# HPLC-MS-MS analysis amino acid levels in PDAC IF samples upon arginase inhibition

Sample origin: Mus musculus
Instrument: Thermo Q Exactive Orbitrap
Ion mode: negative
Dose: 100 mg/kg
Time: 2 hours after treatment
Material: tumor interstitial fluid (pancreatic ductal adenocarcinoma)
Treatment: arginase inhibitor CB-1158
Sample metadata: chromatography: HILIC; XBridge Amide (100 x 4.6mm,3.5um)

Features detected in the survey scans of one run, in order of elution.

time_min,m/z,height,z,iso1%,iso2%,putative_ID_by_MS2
7.61,112.986,9.6e5,-,-,-,
7.64,130.087,3.3e7,1,6,-,
7.64,137.105,2.8e7,-,-,-,
7.64,152.996,1.5e6,-,-,-,
7.64,89.034,9.0e5,-,-,-,
7.64,136.101,8.3e5,-,-,-,
7.66,141.017,5.1e6,-,-,-,
7.68,89.048,2.0e6,-,-,-,
7.71,256.059,5.7e6,1,8,31,
7.71,127.001,3.4e6,1,5,-,
7.71,142.975,1.7e6,1,4,-,
7.71,258.075,1.5e6,1,8,31,
7.71,171.028,1.5e6,-,-,-,
7.75,89.025,3.4e8,1,6,-,
7.75,154.058,2.2e7,1,0,4,
7.75,148.044,1.8e7,1,4,4,
7.75,119.035,5.3e6,-,-,-,
7.75,131.035,9.4e5,1,4,-,
7.75,153.054,8.1e5,-,-,-,
7.78,187.038,1.8e6,1,5,30,
7.80,75.009,1.1e7,1,2,-,
7.80,146.046,6.4e6,1,6,2,
7.80,151.061,2.5e6,1,6,6,
7.80,176.093,7.7e5,-,-,-,
7.87,128.035,4.1e7,1,5,1,
7.87,217.003,1.6e6,1,7,-,
7.87,134.049,1.5e6,-,-,-,
7.90,187.098,2.5e6,1,9,-,
7.90,60.017,1.8e6,-,-,-,
7.92,89.025,2.6e8,1,3,-,
7.94,190.094,1.0e7,-,-,-,
7.94,180.067,8.9e6,-,-,-,
7.94,215.033,1.5e6,-,-,-,
7.94,146.082,1.2e6,1,6,-,
7.94,222.135,1.2e6,1,12,-,
7.99,116.072,6.1e7,1,0,-,C5H10NO2-
7.99,122.086,2.8e7,1,0,-,
7.99,60.017,2.5e6,-,-,-,
7.99,89.028,1.6e6,-,-,-,
8.01,117.075,3.4e6,1,2,-,
8.01,121.082,9.3e5,-,-,-,
8.04,111.020,1.6e6,1,6,-,
8.04,114.056,1.4e6,-,-,-,
8.04,286.978,1.0e6,-,-,-,
8.04,287.052,9.7e5,1,11,-,
8.04,124.653,7.9e5,-,-,-,
8.04,123.367,7.8e5,-,-,-,
8.06,124.007,3.3e8,1,0,5,
8.06,249.022,2.0e7,1,3,8,
8.06,125.011,7.3e6,-,-,-,
8.06,105.019,5.8e6,1,3,-,
8.06,125.007,2.3e6,-,-,-,
8.06,206.010,7.8e5,-,-,-,
8.09,120.070,2.8e6,-,-,-,
8.09,124.003,2.4e6,-,-,-,
8.09,149.045,1.6e6,1,6,-,
8.09,165.019,1.6e6,1,8,-,
8.09,124.044,7.9e5,-,-,-,
8.11,75.009,1.8e6,-,-,-,
8.11,121.029,8.2e5,1,11,-,
8.13,124.011,1.5e6,-,-,-,
8.16,135.030,3.8e7,1,4,1,
8.16,137.105,5.1e6,-,-,-,
8.16,306.086,1.1e6,1,7,-,
8.18,114.056,3.2e7,1,5,-,
8.18,120.070,1.3e7,-,-,-,
8.18,117.019,4.1e6,-,-,-,
8.20,85.030,4.4e6,-,-,-,
8.20,131.035,3.8e6,1,4,-,
8.20,60.017,2.7e6,-,-,-,
8.20,245.043,1.7e6,1,7,6,
8.20,71.014,1.3e6,-,-,-,
8.20,89.028,1.1e6,-,-,-,
8.23,181.072,7.1e6,1,5,-,
8.23,217.048,3.2e6,1,5,28,
8.23,304.071,1.8e6,1,8,4,
8.23,315.093,1.2e6,1,10,-,
8.23,89.022,1.1e6,-,-,-,
8.25,113.024,5.6e6,1,5,-,
8.25,87.009,2.5e6,-,-,-,
8.28,129.019,3.3e7,1,5,1,
8.28,167.021,2.3e7,1,5,1,
8.28,161.046,1.4e7,1,5,1,
8.28,85.030,7.4e6,1,3,-,
8.28,191.020,7.3e6,1,6,1,
8.28,125.018,2.5e6,1,4,-,
8.28,165.040,2.0e6,1,6,-,
8.28,228.081,1.2e6,1,10,7,
8.30,215.033,4.2e7,1,6,31,
8.30,269.088,4.2e6,1,9,2,
8.30,60.017,2.8e6,-,-,-,
8.30,61.018,1.5e6,-,-,-,
8.30,61.988,9.8e5,-,-,-,
8.30,182.032,8.6e5,1,6,-,
8.33,179.056,4.6e7,1,6,1,
8.33,239.077,1.0e7,1,8,1,
8.33,119.035,9.4e6,1,4,1,
8.33,113.024,6.2e6,1,5,-,
8.33,71.014,5.0e6,1,3,-,
8.33,143.035,4.5e6,1,6,-,
